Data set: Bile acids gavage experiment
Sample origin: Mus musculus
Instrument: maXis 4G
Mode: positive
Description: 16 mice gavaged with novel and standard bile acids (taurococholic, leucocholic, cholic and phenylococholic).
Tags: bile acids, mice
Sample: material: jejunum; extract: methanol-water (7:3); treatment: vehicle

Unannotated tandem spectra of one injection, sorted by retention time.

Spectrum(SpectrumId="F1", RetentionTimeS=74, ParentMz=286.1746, mz_values=np.array([153.0402, 154.0217, 110.0735, 136.0142, 84.0465, 154.0456, 110.0384, 153.1055, 244.1602, 209.0918, 148.1177, 175.1084, 164.0493, 117.0544, 136.0742, 167.0809, 248.1105, 171.1103, 154.0825, 122.0185, 256.0068, 126.0586, 176.0773, 173.1303]), intensity_values=np.array([100, 14, 11, 10, 10, 9, 9, 9, 9, 7, 6, 6, 6, 6, 6, 6, 6, 5, 5, 5, 5, 5, 5, 5]))

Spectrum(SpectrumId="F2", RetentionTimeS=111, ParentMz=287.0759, mz_values=np.array([136.0618, 112.0496, 113.0553, 262.1814, 218.9981, 95.0229, 195.0702, 171.0828, 139.0872, 156.0689, 244.1619, 84.0790, 97.0289, 146.0545, 162.9675, 151.0910, 209.1007]), intensity_values=np.array([100, 58, 23, 5, 5, 5, 5, 5, 5, 4, 4, 4, 4, 4, 4, 4, 4]))

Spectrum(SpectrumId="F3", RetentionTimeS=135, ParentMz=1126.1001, mz_values=np.array([205.0955, 188.0690, 206.0980, 922.0104, 189.0737]), intensity_values=np.array([100, 66, 18, 14, 9]))

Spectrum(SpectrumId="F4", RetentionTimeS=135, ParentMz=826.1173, mz_values=np.array([622.0267, 188.0695, 205.0972, 623.0336, 189.0740]), intensity_values=np.array([100, 47, 27, 17, 6]))

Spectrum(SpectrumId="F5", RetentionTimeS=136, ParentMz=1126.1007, mz_values=np.array([205.0965, 188.0697, 206.0998, 922.0128, 189.0723]), intensity_values=np.array([100, 62, 14, 12, 11]))

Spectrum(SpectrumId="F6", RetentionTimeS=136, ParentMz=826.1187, mz_values=np.array([622.0265, 188.0700, 205.0961, 623.0302, 189.0733]), intensity_values=np.array([100, 55, 24, 17, 8]))

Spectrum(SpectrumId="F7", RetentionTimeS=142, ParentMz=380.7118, mz_values=np.array([252.0718, 188.0690, 234.0616, 136.0588, 206.0699, 102.0561, 162.0741, 260.1974, 136.0790, 213.1208, 127.0864, 224.1354, 147.1150, 129.0681, 130.0967, 185.0918]), intensity_values=np.array([100, 16, 10, 8, 8, 7, 7, 6, 5, 5, 5, 5, 5, 4, 4, 4]))

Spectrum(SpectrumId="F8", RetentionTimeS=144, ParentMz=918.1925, mz_values=np.array([384.1132, 918.2015, 573.1396, 632.0659, 324.0602, 261.1468, 348.0577, 209.0911, 574.1445, 367.1451, 529.2225, 204.0854, 262.1424, 366.1268, 309.0476, 97.0274, 274.0898, 623.2518, 767.1060, 612.2794, 501.0118, 634.2097, 414.2372, 417.2097, 120.0682, 346.1317]), intensity_values=np.array([100, 59, 57, 46, 46, 44, 39, 38, 36, 36, 36, 35, 35, 34, 32, 32, 31, 31, 31, 30, 29, 28, 28, 28, 27, 27]))

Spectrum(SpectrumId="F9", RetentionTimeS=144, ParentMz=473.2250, mz_values=np.array([136.0608, 152.0570, 97.0298, 227.1014, 199.1046, 213.0834, 126.0967, 129.1038, 285.1517, 143.1177, 228.1039, 146.0636, 348.0641, 155.0804, 228.1277, 183.1166, 199.0667, 231.0960, 141.1036, 116.0717, 226.1216, 229.1220, 153.0458, 244.0960, 147.1075, 261.1414, 212.1049, 127.0900]), intensity_values=np.array([100, 51, 19, 14, 12, 12, 12, 11, 11, 11, 10, 10, 10, 8, 8, 8, 8, 8, 8, 7, 7, 7, 7, 7, 7, 7, 6, 6]))

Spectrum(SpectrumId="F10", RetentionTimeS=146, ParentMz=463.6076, mz_values=np.array([136.0620, 231.0931, 461.2801, 202.0843, 261.1419, 203.1022, 147.1116, 330.0547, 203.1380, 259.0926, 201.1072, 243.1346, 205.1010, 120.0809, 250.0902, 187.1052, 462.0986, 229.1005, 244.1137, 198.0875, 215.0885, 129.1040, 132.1028, 189.0859, 246.0854, 187.1407, 348.0763, 185.1634]), intensity_values=np.array([100, 29, 19, 18, 18, 13, 12, 11, 9, 9, 8, 8, 8, 8, 7, 7, 7, 7, 7, 7, 7, 6, 6, 6, 6, 6, 6, 6]))

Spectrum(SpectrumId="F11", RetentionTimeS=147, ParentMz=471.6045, mz_values=np.array([136.0622, 215.1361, 152.0567, 129.1034, 285.1574, 155.0831, 102.0560, 199.1089, 188.0688, 229.1185, 227.1044, 228.1287, 201.1150, 143.1195, 231.1150, 200.1404, 147.0737, 183.1101, 279.1787, 126.0928, 230.1101, 358.1588, 185.0929, 212.1002, 201.0675, 201.0908, 357.1759, 340.1485]), intensity_values=np.array([100, 70, 41, 27, 25, 24, 22, 20, 18, 17, 17, 15, 14, 14, 14, 13, 13, 13, 13, 12, 12, 12, 12, 12, 12, 12, 12, 11]))

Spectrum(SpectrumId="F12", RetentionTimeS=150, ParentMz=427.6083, mz_values=np.array([136.0612, 112.0506, 216.0901, 425.2385, 223.1078, 332.0689, 192.0760, 156.0770, 227.0973, 86.0983, 231.0915, 212.1087, 137.0646, 129.1061, 217.0827, 178.0809, 185.0926, 173.1291, 116.0686]), intensity_values=np.array([100, 20, 17, 16, 14, 9, 7, 6, 5, 5, 5, 4, 4, 4, 4, 4, 4, 4, 4]))

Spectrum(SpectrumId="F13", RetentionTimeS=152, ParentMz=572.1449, mz_values=np.array([152.0569, 136.0623, 216.0871, 110.0720, 153.0580, 112.0513, 244.1623, 127.0468, 187.1087, 129.0993, 226.1205, 192.0723, 135.0297, 173.0958, 185.0930]), intensity_values=np.array([100, 18, 11, 8, 7, 7, 6, 5, 5, 5, 5, 4, 4, 4, 4]))

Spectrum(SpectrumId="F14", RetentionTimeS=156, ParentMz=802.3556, mz_values=np.array([802.3561, 454.2279, 477.1898, 326.1695, 213.0870, 243.1062, 455.2276, 460.1671, 669.3152, 785.3385, 568.2675, 459.1799, 442.1566, 343.1960, 235.0904, 478.1930, 242.1502, 86.0973, 339.2051, 670.3196, 327.1308, 784.3456, 569.2667, 344.1589, 443.1432, 308.1576, 185.0895, 327.1714]), intensity_values=np.array([100, 93, 67, 50, 47, 44, 37, 30, 29, 28, 28, 27, 25, 22, 20, 20, 20, 16, 15, 14, 14, 14, 14, 13, 12, 11, 11, 11]))

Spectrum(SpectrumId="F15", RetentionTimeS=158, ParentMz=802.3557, mz_values=np.array([454.2263, 802.3555, 326.1700, 213.0863, 477.1914, 243.1083, 568.2735, 459.1809, 669.3157, 460.1671, 327.1261, 339.2022, 185.0925, 442.1563, 785.3347, 308.1601, 455.2302, 443.1412, 235.0865, 327.1691, 343.1952, 242.1478, 214.0893, 478.1938, 670.3262, 784.3422, 569.2757, 216.0968]), intensity_values=np.array([100, 73, 69, 60, 55, 40, 33, 32, 31, 29, 24, 23, 22, 20, 20, 18, 18, 18, 17, 16, 16, 15, 15, 14, 13, 12, 12, 11]))

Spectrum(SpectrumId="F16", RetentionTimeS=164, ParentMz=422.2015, mz_values=np.array([120.0816, 159.0906, 177.1025, 129.1043, 160.0939, 136.0782, 121.0811, 147.0751, 110.0716, 175.1187, 130.0848, 205.0961, 102.0522, 155.0821, 84.0449, 227.1122, 129.0652, 191.1239]), intensity_values=np.array([100, 13, 12, 10, 7, 6, 6, 5, 5, 5, 5, 5, 5, 5, 4, 4, 4, 4]))

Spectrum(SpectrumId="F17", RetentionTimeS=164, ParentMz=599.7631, mz_values=np.array([136.0753, 348.1156, 366.1302, 407.2274, 203.0626, 137.0759, 433.2363, 129.0992, 408.2310, 175.0716, 235.1440, 200.1017, 213.1231, 126.0543, 187.1097, 465.1932, 234.1432, 258.1073, 102.0558, 349.1190, 284.1573, 597.2530, 283.1350, 504.2721, 201.1136, 242.1508, 203.0990, 338.1332]), intensity_values=np.array([100, 52, 41, 33, 21, 19, 19, 17, 17, 16, 15, 14, 13, 13, 13, 12, 12, 12, 11, 10, 10, 10, 9, 9, 9, 8, 8, 8]))

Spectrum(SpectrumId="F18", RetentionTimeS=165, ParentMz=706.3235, mz_values=np.array([474.1841, 327.1297, 456.1736, 345.1373, 141.0678, 215.1395, 270.1097, 438.1653, 403.1423, 309.1169, 587.2576, 288.1154, 706.3206, 243.1311, 326.1707, 569.2559, 187.0686, 256.0915, 300.1207, 233.1466, 299.1344, 231.0971, 274.1028, 429.1805, 428.1802, 131.0841, 159.0780, 244.0906]), intensity_values=np.array([100, 90, 84, 68, 56, 55, 55, 54, 53, 52, 50, 48, 47, 45, 42, 40, 39, 38, 37, 36, 36, 34, 33, 31, 30, 30, 30, 30]))

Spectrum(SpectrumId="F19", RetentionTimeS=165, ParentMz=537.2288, mz_values=np.array([120.0827, 276.1301, 177.1035, 187.1035, 136.0742, 191.0675, 134.0441, 288.1218, 205.1010, 159.0710, 156.0752, 262.1028, 110.0724, 215.0995, 129.0667, 216.1067, 102.0569, 203.0981, 175.1099, 267.1057, 121.0849, 173.0905, 126.0548, 185.0920, 86.0939, 230.1143, 155.1130, 191.1143]), intensity_values=np.array([100, 24, 22, 21, 19, 16, 14, 13, 13, 12, 11, 11, 11, 11, 10, 10, 10, 10, 9, 9, 9, 9, 9, 9, 8, 8, 8, 8]))

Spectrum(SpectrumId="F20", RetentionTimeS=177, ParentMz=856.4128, mz_values=np.array([856.4152, 431.1678, 187.1107, 229.1230, 372.2544, 331.1967, 213.1243, 326.1856, 388.2291, 175.1235, 204.0913, 413.1838, 438.2048, 350.1237, 643.9953, 201.1134, 341.1706, 298.1353, 372.1377, 216.0856, 366.1342, 770.9001, 303.0796, 317.1830, 557.1111, 299.1553, 244.1674, 227.1603]), intensity_values=np.array([100, 13, 12, 12, 11, 10, 9, 9, 9, 9, 9, 9, 8, 8, 8, 8, 7, 7, 7, 7, 7, 7, 6, 6, 6, 6, 6, 6]))

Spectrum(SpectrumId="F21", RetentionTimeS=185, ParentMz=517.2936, mz_values=np.array([173.1294, 186.0876, 269.1226, 129.1018, 287.1349, 201.1238, 215.1386, 102.0540, 288.1200, 86.0987, 270.1038, 155.1151, 147.1120, 169.0599, 200.1398, 254.1469, 143.1172, 228.1286, 183.1170, 243.1331, 110.0719, 187.0749, 241.1263, 216.0954, 199.1077, 159.0796, 185.1642, 240.1335]), intensity_values=np.array([100, 95, 59, 50, 50, 48, 44, 42, 42, 39, 38, 34, 33, 30, 28, 27, 27, 26, 26, 26, 25, 24, 24, 23, 22, 21, 20, 20]))

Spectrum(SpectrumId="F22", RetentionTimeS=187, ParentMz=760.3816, mz_values=np.array([501.2267, 388.1469, 614.3113, 760.3854, 484.2120, 456.2112, 259.0996, 260.1591, 597.2859, 502.2293, 389.1427, 483.2200, 473.2307, 360.1558, 371.1166, 596.3096, 586.3164, 615.3119, 187.1058, 301.1117, 485.2140, 200.1355, 370.1286, 587.3143, 569.2964, 215.1401, 244.1301, 758.4197]), intensity_values=np.array([100, 71, 50, 40, 39, 30, 29, 29, 25, 24, 23, 23, 22, 18, 17, 17, 16, 16, 13, 13, 13, 11, 11, 10, 10, 10, 9, 9]))

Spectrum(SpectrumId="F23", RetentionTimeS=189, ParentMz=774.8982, mz_values=np.array([413.1641, 431.1768, 342.1274, 360.1405, 414.1729, 432.1775, 241.0840, 772.4188, 670.3091, 599.2669, 773.3540, 343.1275, 671.3206, 240.1298, 245.1246, 408.2246, 547.2028, 646.2794, 494.2903, 316.1820, 332.1394, 440.2587, 358.1647, 213.1233, 415.1648, 543.2238, 375.1666, 758.3602]), intensity_values=np.array([100, 66, 46, 44, 26, 25, 22, 19, 18, 16, 16, 12, 11, 10, 10, 9, 9, 9, 9, 9, 8, 8, 8, 8, 8, 8, 8, 8]))

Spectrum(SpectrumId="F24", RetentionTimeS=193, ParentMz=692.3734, mz_values=np.array([692.3680, 690.3459, 435.1862, 689.3815, 342.1245, 689.3428, 413.1643, 431.1690, 360.1390, 240.1309, 573.2587, 229.1362, 215.1326, 243.1344, 230.1541, 449.1511, 436.1998, 342.1735, 279.1381, 429.2399, 185.0918, 320.1761, 321.1614, 229.1169, 102.0541, 433.1885, 377.2008, 201.1210]), intensity_values=np.array([100, 37, 23, 22, 21, 20, 16, 16, 15, 13, 12, 11, 9, 9, 9, 9, 9, 9, 8, 8, 8, 8, 8, 8, 7, 7, 7, 7]))

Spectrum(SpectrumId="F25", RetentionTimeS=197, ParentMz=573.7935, mz_values=np.array([573.7918, 215.1386, 201.1218, 187.1073, 258.1453, 229.1518, 129.1050, 571.3067, 572.2773, 357.1718, 226.1212, 343.1969, 275.1670, 228.1310, 245.1155, 244.1270, 240.1351, 173.1279, 257.1547, 371.1842, 458.2631, 174.0569, 136.0790, 443.2318, 213.1232, 557.2918, 342.1270, 286.1706]), intensity_values=np.array([100, 83, 77, 74, 70, 67, 67, 60, 59, 52, 51, 50, 44, 43, 42, 41, 41, 37, 35, 35, 35, 33, 33, 33, 32, 32, 30, 30]))

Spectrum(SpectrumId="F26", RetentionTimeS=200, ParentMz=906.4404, mz_values=np.array([906.4423, 787.3870, 674.2979, 656.2940, 527.2426, 904.4666, 416.1811, 769.3854, 545.2507, 706.3195, 516.2250, 159.0769, 903.4901, 635.2808, 888.4351, 657.2894, 546.2501, 788.3942, 638.2849, 143.1213, 587.2694, 675.3125, 759.3803, 372.1820, 226.1213, 903.4022, 375.1540, 688.2974]), intensity_values=np.array([100, 36, 31, 26, 25, 21, 21, 20, 19, 18, 16, 15, 14, 14, 14, 13, 12, 12, 11, 11, 10, 10, 10, 9, 9, 9, 9, 9]))

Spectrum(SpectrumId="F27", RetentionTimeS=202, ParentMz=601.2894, mz_values=np.array([201.1237, 599.3368, 229.1161, 344.1436, 229.1489, 187.1074, 243.1289, 189.0902, 200.1409, 185.1309, 371.1955, 215.1384, 217.1135, 376.1637, 457.2316, 442.2734, 136.0746, 485.2628, 186.1174, 127.0894, 286.1385, 187.1421, 231.0955, 370.2007, 486.2591, 328.2129, 288.1187, 300.1314]), intensity_values=np.array([100, 43, 39, 34, 24, 20, 19, 16, 12, 12, 12, 12, 11, 11, 11, 11, 10, 10, 10, 9, 9, 9, 9, 9, 9, 9, 9, 9]))

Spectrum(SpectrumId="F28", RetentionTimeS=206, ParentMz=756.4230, mz_values=np.array([467.2588, 272.1588, 485.2722, 457.2776, 197.1263, 368.1906, 371.2246, 756.4281, 129.1000, 486.2643, 200.1383, 439.2697, 229.1185, 386.2086, 228.1306, 468.2653, 440.2547, 422.2352, 187.0702, 213.0840, 354.1769, 754.3879, 217.1205, 211.1414, 86.0979, 397.1749, 564.3060, 169.1299]), intensity_values=np.array([100, 92, 47, 46, 41, 36, 25, 24, 21, 21, 20, 19, 18, 17, 16, 15, 15, 14, 14, 13, 13, 12, 12, 12, 12, 12, 12, 11]))

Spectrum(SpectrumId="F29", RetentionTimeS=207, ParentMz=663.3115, mz_values=np.array([628.3362, 386.1673, 629.3453, 661.3452, 368.1548, 202.0811, 230.0756, 303.1294, 187.1116, 517.2021, 660.3618, 535.2174, 229.1163, 361.1823, 342.1367, 201.1212, 300.1516, 215.1344, 256.1650, 171.1090, 104.0555, 413.2379, 499.1986, 175.1201, 285.1195, 543.2917, 405.1823, 518.2042]), intensity_values=np.array([100, 41, 32, 23, 22, 21, 19, 17, 16, 16, 16, 15, 15, 13, 12, 12, 12, 11, 11, 11, 10, 10, 10, 9, 9, 9, 9, 9]))

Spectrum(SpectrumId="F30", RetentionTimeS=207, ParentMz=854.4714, mz_values=np.array([668.3701, 555.2860, 651.3447, 854.4688, 538.2608, 669.3702, 341.2141, 652.3479, 623.3479, 356.1932, 427.2193, 425.1683, 640.3721, 187.1077, 556.2982, 328.1626, 314.1447, 641.3763, 441.2483, 442.1974, 527.2943, 670.3939, 200.1405, 217.1093, 469.2475, 628.2914, 339.1701, 540.3215]), intensity_values=np.array([100, 59, 46, 45, 38, 33, 17, 17, 17, 16, 15, 15, 14, 13, 13, 13, 12, 12, 9, 9, 9, 8, 8, 7, 7, 7, 7, 7]))

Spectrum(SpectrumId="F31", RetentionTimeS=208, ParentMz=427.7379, mz_values=np.array([187.1081, 129.1004, 197.1302, 173.1282, 201.1197, 136.0754, 110.0735, 147.1134, 120.0806, 203.1036, 169.1331, 215.1358, 229.1571, 86.0973, 185.0888, 185.1612, 314.1389, 228.1295, 200.1033, 243.1044, 227.1107, 84.0839, 175.1205, 200.1353, 240.1370, 116.0715, 266.1277, 217.1242]), intensity_values=np.array([100, 23, 23, 23, 21, 19, 17, 17, 14, 14, 14, 13, 13, 12, 12, 12, 11, 11, 10, 9, 9, 9, 9, 9, 9, 9, 8, 8]))

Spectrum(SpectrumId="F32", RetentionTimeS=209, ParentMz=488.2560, mz_values=np.array([129.1033, 159.0896, 201.1227, 173.1285, 86.0979, 243.1318, 244.0957, 229.1182, 171.1117, 120.0787, 215.1411, 143.1196, 215.1147, 147.1133, 185.1268, 229.1545, 187.1031, 245.0724, 136.0772, 197.1286, 200.1373, 227.1009, 357.1800, 246.1815, 183.1471, 226.1166, 240.1313, 217.1369]), intensity_values=np.array([100, 76, 72, 69, 54, 45, 44, 42, 34, 28, 28, 27, 24, 24, 24, 23, 23, 23, 23, 22, 21, 21, 21, 21, 21, 20, 20, 20]))

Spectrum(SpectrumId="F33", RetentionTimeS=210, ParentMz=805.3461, mz_values=np.array([805.3511, 617.2756, 486.1867, 504.1920, 599.2650, 245.0767, 803.4020, 468.1693, 415.1467, 716.3510, 332.1066, 802.4227, 397.1388, 433.1529, 802.4843, 699.3467, 618.2690, 618.3046, 698.3326, 803.4797, 802.3698, 674.3187, 717.3522, 312.1922, 487.1981, 600.2734, 173.0909, 515.2534]), intensity_values=np.array([100, 89, 85, 66, 57, 55, 54, 46, 43, 36, 31, 29, 29, 20, 19, 18, 18, 18, 17, 17, 16, 16, 15, 15, 15, 14, 13, 12]))

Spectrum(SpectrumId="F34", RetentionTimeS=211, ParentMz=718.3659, mz_values=np.array([715.3509, 186.0869, 716.3450, 299.1673, 714.3446, 279.1300, 297.1519, 396.2213, 360.1469, 472.2753, 187.1035, 568.7706, 457.2534, 244.1258, 229.1534, 330.1843, 601.2813, 245.1068, 260.1437, 588.2101, 628.3360, 444.2756, 283.1863, 374.1720, 462.2193, 259.0930, 697.3380, 570.3145]), intensity_values=np.array([100, 37, 24, 23, 23, 16, 12, 11, 9, 8, 8, 8, 8, 8, 7, 7, 7, 7, 7, 7, 6, 6, 6, 6, 6, 6, 6, 6]))

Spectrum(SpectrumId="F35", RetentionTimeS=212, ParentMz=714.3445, mz_values=np.array([714.3441, 129.1026, 186.1238, 273.1541, 261.1229, 310.1716, 120.0818, 387.1647, 367.1961, 454.2314, 330.1465, 420.2212, 215.1357, 293.1482, 369.2088, 186.0910, 601.2989, 228.1303, 243.1378, 274.1168, 326.1715, 311.1733, 235.1081, 227.1719, 332.1404, 262.1215, 217.0981, 465.2351]), intensity_values=np.array([100, 86, 56, 38, 38, 33, 30, 27, 24, 20, 16, 14, 13, 12, 12, 11, 11, 10, 9, 9, 9, 9, 8, 8, 8, 8, 8, 8]))

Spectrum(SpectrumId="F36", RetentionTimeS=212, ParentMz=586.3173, mz_values=np.array([199.1421, 171.1481, 229.1533, 357.1754, 243.1336, 230.0746, 385.2088, 314.1717, 129.1033, 586.3160, 344.1485, 343.1605, 214.1192, 186.1226, 315.1659, 319.1581, 358.1871, 456.2432, 300.1905, 300.1555, 286.1387, 175.1188, 203.1050, 457.2280, 215.1351, 86.0981, 428.2524, 202.0822]), intensity_values=np.array([100, 94, 78, 69, 45, 41, 41, 40, 39, 37, 34, 32, 29, 28, 26, 26, 26, 25, 25, 24, 23, 23, 23, 23, 21, 21, 20, 20]))

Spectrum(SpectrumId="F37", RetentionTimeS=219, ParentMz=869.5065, mz_values=np.array([598.3541, 580.3461, 869.5096, 272.1578, 467.2615, 599.3541, 485.2686, 628.3245, 371.2292, 398.1624, 481.2782, 570.3536, 499.2876, 739.3627, 341.2135, 287.1368, 486.2710, 230.1192, 468.2729, 457.2718, 187.1050, 581.3470, 497.2378, 794.4709, 201.1202, 552.3408, 313.2184, 229.1518]), intensity_values=np.array([100, 80, 78, 57, 41, 37, 30, 27, 25, 23, 22, 20, 17, 16, 15, 15, 15, 14, 13, 13, 12, 12, 12, 12, 11, 11, 10, 10]))

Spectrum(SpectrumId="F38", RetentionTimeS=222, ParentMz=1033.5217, mz_values=np.array([435.1885, 599.3392, 1033.5261, 506.2248, 600.3472, 486.2543, 436.1928, 528.2994, 581.3260, 415.2175, 507.2286, 572.3427, 487.2501, 529.3068, 571.3442, 437.1895, 601.3437, 397.2087, 884.4686, 435.1272, 619.3103, 251.1061, 468.2372, 357.2137, 510.2931, 417.1838, 314.1696, 508.2344]), intensity_values=np.array([100, 91, 54, 40, 29, 26, 23, 23, 23, 17, 14, 10, 9, 9, 8, 7, 7, 6, 6, 6, 5, 5, 5, 5, 4, 4, 4, 4]))

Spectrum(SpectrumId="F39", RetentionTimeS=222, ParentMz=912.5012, mz_values=np.array([912.5055, 793.4394, 680.3602, 794.4423, 567.2703, 681.3661, 351.1980, 323.2058, 155.0850, 252.1337, 662.3466, 438.2318, 294.1762, 568.2769, 330.1647, 765.4589, 464.2973, 549.2552, 910.4851, 510.2496, 129.1052, 295.1818, 642.3763, 682.3628, 368.1902, 217.0898, 284.1211, 628.3391]), intensity_values=np.array([100, 50, 33, 28, 19, 19, 17, 15, 11, 10, 9, 9, 8, 8, 7, 7, 7, 6, 5, 5, 5, 5, 5, 5, 5, 5, 4, 4]))

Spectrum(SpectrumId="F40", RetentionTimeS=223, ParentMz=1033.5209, mz_values=np.array([435.1901, 599.3358, 1033.5260, 506.2282, 600.3406, 436.1910, 486.2544, 528.3027, 581.3272, 507.2327, 415.2177, 487.2566, 397.2087, 582.3317, 437.1906, 601.3409, 441.2334, 510.2863, 468.2438, 314.1677, 619.3054, 500.2994, 529.3165, 508.2297]), intensity_values=np.array([100, 83, 46, 36, 28, 28, 20, 15, 13, 10, 9, 9, 8, 7, 7, 6, 6, 5, 5, 5, 5, 4, 4, 4]))

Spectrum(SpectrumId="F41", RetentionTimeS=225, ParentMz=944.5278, mz_values=np.array([944.5294, 741.3499, 742.3555, 411.2585, 228.1305, 244.1326, 204.0821, 941.4568, 714.4043, 101.0686, 531.2085, 703.3760, 941.5576, 761.3769, 244.1630, 743.3600, 503.2453, 942.4658, 942.5021, 471.2482, 415.2134, 470.2475, 328.1214, 242.1461, 682.3020, 264.1054, 334.0795, 129.0997]), intensity_values=np.array([100, 24, 20, 15, 13, 11, 11, 10, 10, 10, 10, 9, 9, 9, 9, 9, 9, 8, 8, 8, 8, 8, 8, 8, 8, 7, 7, 7]))

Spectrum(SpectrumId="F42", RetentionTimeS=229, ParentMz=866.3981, mz_values=np.array([866.4024, 513.2973, 864.4438, 415.1844, 259.0901, 486.2107, 863.8821, 864.3804, 630.2850, 357.1638, 627.3155, 514.2863, 863.4151, 599.3164, 571.3038, 204.0894, 471.2520, 862.3625, 203.1046, 658.3450, 699.3718, 229.1556, 864.8767, 425.1697, 491.2448, 375.1931, 341.1850, 694.3394]), intensity_values=np.array([100, 18, 4, 4, 4, 4, 4, 3, 3, 3, 3, 3, 3, 3, 3, 3, 2, 2, 2, 2, 2, 2, 2, 2, 2, 2, 2, 2]))

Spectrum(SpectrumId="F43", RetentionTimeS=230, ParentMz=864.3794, mz_values=np.array([513.2996, 486.2144, 514.3015, 862.4235, 571.2924, 187.1102, 229.1559, 862.4720, 861.3962, 862.3825, 514.2101, 487.2346, 599.2989, 600.2887, 215.1424, 425.1654, 627.2901, 698.3722, 630.2888, 458.1908, 572.3080, 458.2254, 515.2994, 352.1606, 623.2892, 259.0950, 227.1737, 496.2675]), intensity_values=np.array([100, 55, 50, 44, 30, 27, 25, 25, 24, 23, 21, 19, 19, 19, 18, 17, 16, 16, 15, 15, 15, 14, 14, 14, 14, 13, 13, 13]))

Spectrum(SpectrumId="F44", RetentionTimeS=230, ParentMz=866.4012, mz_values=np.array([866.4076, 333.1901, 513.2951, 486.2109, 534.2183, 599.3126, 415.1877, 159.0902, 231.0902, 215.1376, 571.3069, 516.2217, 129.1038, 514.2040, 491.2644, 606.2722, 227.0984, 864.4162, 434.2432, 535.2213, 698.3693, 343.1956, 213.0888, 328.1514, 344.1507, 272.1653, 316.1606, 120.0789]), intensity_values=np.array([100, 24, 17, 16, 16, 15, 15, 12, 12, 11, 11, 10, 10, 10, 9, 9, 9, 9, 9, 9, 9, 9, 9, 8, 8, 7, 7, 7]))

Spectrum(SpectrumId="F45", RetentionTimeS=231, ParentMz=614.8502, mz_values=np.array([229.1186, 201.1207, 285.1514, 384.2204, 229.1552, 230.1176, 258.1477, 215.1390, 177.0524, 330.1617, 387.1860, 243.1331, 442.2614, 155.0835, 183.1463, 502.2722, 185.1624, 230.1552, 371.2249, 136.0771, 104.0523, 300.1539, 86.0989, 171.1142, 399.2621, 251.1013, 187.1118, 369.1790]), intensity_values=np.array([100, 52, 43, 33, 31, 24, 24, 21, 20, 19, 18, 18, 17, 16, 16, 16, 15, 15, 14, 14, 14, 14, 13, 13, 13, 13, 12, 12]))

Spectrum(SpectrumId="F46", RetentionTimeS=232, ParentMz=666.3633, mz_values=np.array([471.2574, 147.0770, 201.1218, 260.1607, 215.1390, 325.1825, 296.1975, 229.1580, 129.1012, 472.2581, 403.1943, 385.2453, 212.1036, 216.0980, 246.0878, 104.0547, 442.2673, 314.1949, 110.0701, 503.2275, 666.3652, 343.1873, 183.1118, 120.0850, 493.2408, 217.1426, 416.1953, 231.1001]), intensity_values=np.array([100, 90, 66, 55, 51, 45, 44, 41, 40, 34, 33, 33, 26, 26, 25, 24, 24, 21, 21, 21, 21, 20, 20, 20, 20, 19, 19, 19]))

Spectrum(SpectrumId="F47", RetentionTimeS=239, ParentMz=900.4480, mz_values=np.array([229.1517, 230.1591, 898.4777, 898.5358, 897.4258, 373.2108, 143.0824, 352.1039, 462.2719, 897.9926, 897.5315, 896.5044, 126.0536, 897.4822, 460.2513, 229.1132, 229.0984, 647.3248, 264.0955, 316.0742, 733.4282, 383.2623, 898.4209, 217.1101, 319.1163, 884.4866, 371.1900, 436.0881]), intensity_values=np.array([100, 16, 12, 9, 8, 8, 7, 7, 7, 7, 6, 6, 6, 6, 6, 6, 6, 6, 5, 5, 5, 5, 5, 5, 5, 5, 5, 5]))

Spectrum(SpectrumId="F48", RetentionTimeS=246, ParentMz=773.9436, mz_values=np.array([480.2758, 481.2787, 516.2969, 462.2664, 498.2856, 482.2770, 517.2991, 463.2680, 499.2870]), intensity_values=np.array([100, 28, 27, 26, 16, 10, 8, 7, 5]))

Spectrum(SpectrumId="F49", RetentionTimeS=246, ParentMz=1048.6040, mz_values=np.array([480.2757, 516.2953, 1031.5927, 517.2966, 1032.5908, 481.2790, 538.2853, 1033.6036, 514.2842, 498.2818, 533.3231, 462.2667, 532.2913, 1048.5952, 518.3076, 1034.5951, 515.2928, 482.2786, 499.2889, 494.2591, 496.2660, 534.3227, 478.2582, 512.2704, 539.2695, 513.2653]), intensity_values=np.array([100, 90, 66, 27, 27, 27, 20, 19, 18, 17, 15, 12, 11, 9, 8, 7, 7, 7, 6, 6, 5, 5, 5, 5, 4, 4]))

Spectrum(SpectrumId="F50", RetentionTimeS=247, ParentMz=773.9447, mz_values=np.array([480.2757, 481.2792, 462.2650, 516.2965, 498.2863, 482.2785, 463.2688, 517.2996, 499.2903]), intensity_values=np.array([100, 28, 25, 22, 14, 9, 7, 6, 5]))

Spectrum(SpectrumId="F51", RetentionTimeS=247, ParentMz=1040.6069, mz_values=np.array([480.2762, 1031.5930, 516.2963, 1032.5944, 481.2791, 517.2986, 538.2809, 1033.5975, 498.2875, 482.2763, 518.2965, 1034.5890, 533.3298, 462.2625, 499.2903, 514.2834, 483.2823, 539.2784, 463.2665]), intensity_values=np.array([100, 75, 73, 49, 33, 20, 19, 19, 15, 12, 10, 10, 9, 7, 6, 6, 5, 5, 5]))
